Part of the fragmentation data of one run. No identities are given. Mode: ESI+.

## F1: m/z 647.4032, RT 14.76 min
+++ (above 50% of base peak): 593.380
++ (15-50%): 255.210 273.217 275.159 301.217 594.383
+ (below 15%): 105.070 211.142 229.158 230.163 257.166 274.222 276.165 293.168 302.227 319.222 595.394 611.406

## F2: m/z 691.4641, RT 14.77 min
+++ (above 50% of base peak): 273.220 301.215 619.434 620.444
++ (15-50%): 255.210 274.221 302.223 319.226 637.444 638.442
+ (below 15%): 145.100 187.148 256.212 283.205 320.228 601.427 602.432 621.438

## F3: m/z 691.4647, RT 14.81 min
+++ (above 50% of base peak): 273.220 301.216 619.434
++ (15-50%): 255.211 274.225 302.214 319.225 601.429 620.436 637.440 638.438
+ (below 15%): 127.110 187.142 256.208 283.207 602.434 621.442 655.459

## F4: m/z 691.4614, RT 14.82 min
+++ (above 50% of base peak): 273.220 301.216 619.432 620.444
++ (15-50%): 255.212 302.218 319.224 601.413 637.437 638.441
+ (below 15%): 127.108 145.098 256.208 274.230 283.204 320.224 602.426 621.430

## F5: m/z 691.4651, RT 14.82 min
+++ (above 50% of base peak): 273.221 301.215 619.435
++ (15-50%): 255.215 302.216 319.228 601.420 620.438 637.443 638.442
+ (below 15%): 131.083 145.102 199.147 256.210 274.221 283.198 602.443 621.455

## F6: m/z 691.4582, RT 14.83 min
+++ (above 50% of base peak): 273.221 301.216 619.429
++ (15-50%): 255.208 302.213 319.224 601.429 620.435 637.443 638.435
+ (below 15%): 127.112 131.085 145.101 256.208 274.225 320.229 602.433 621.425

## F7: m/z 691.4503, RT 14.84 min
+++ (above 50% of base peak): 273.223 301.215 619.430
++ (15-50%): 255.207 302.219 319.225 620.441 637.444 638.445
+ (below 15%): 131.087 256.212 274.223 283.204 573.425 601.419 602.420 621.444 655.448

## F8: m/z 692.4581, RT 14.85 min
+++ (above 50% of base peak): 273.221 301.215 619.435
++ (15-50%): 255.208 274.227 302.219 319.225 601.420 620.441 637.445 638.459
+ (below 15%): 131.085 145.100 256.209 283.204 602.399 621.430 655.453

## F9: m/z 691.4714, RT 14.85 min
+++ (above 50% of base peak): 273.219 301.216 619.431
++ (15-50%): 255.212 302.219 319.226 601.418 620.430 637.443 638.448
+ (below 15%): 131.086 145.101 199.148 256.208 274.223 283.204 320.237 655.464

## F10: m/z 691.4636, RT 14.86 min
+++ (above 50% of base peak): 273.221 301.215 619.432
++ (15-50%): 255.212 302.218 319.226 620.437 637.444 638.447
+ (below 15%): 131.087 145.098 274.221 283.206 320.233 601.423 602.425 621.437 639.440

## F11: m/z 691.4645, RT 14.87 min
+++ (above 50% of base peak): 273.221 301.214 619.434
++ (15-50%): 255.211 302.216 319.223 601.427 620.434 637.443 638.454
+ (below 15%): 145.101 256.216 274.222 283.198 320.231 602.422 621.445 655.453

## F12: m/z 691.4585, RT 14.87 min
+++ (above 50% of base peak): 273.219 301.215 619.432 637.446
++ (15-50%): 255.211 302.219 319.225 620.440 638.448
+ (below 15%): 131.085 145.100 245.153 256.218 274.225 283.205 320.229 601.421 621.442

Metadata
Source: Eremophila platythamnos
Mass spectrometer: micrOTOF-Q II
Setting: eremean
Phylogenetic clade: h
Material: leaf extract
Project: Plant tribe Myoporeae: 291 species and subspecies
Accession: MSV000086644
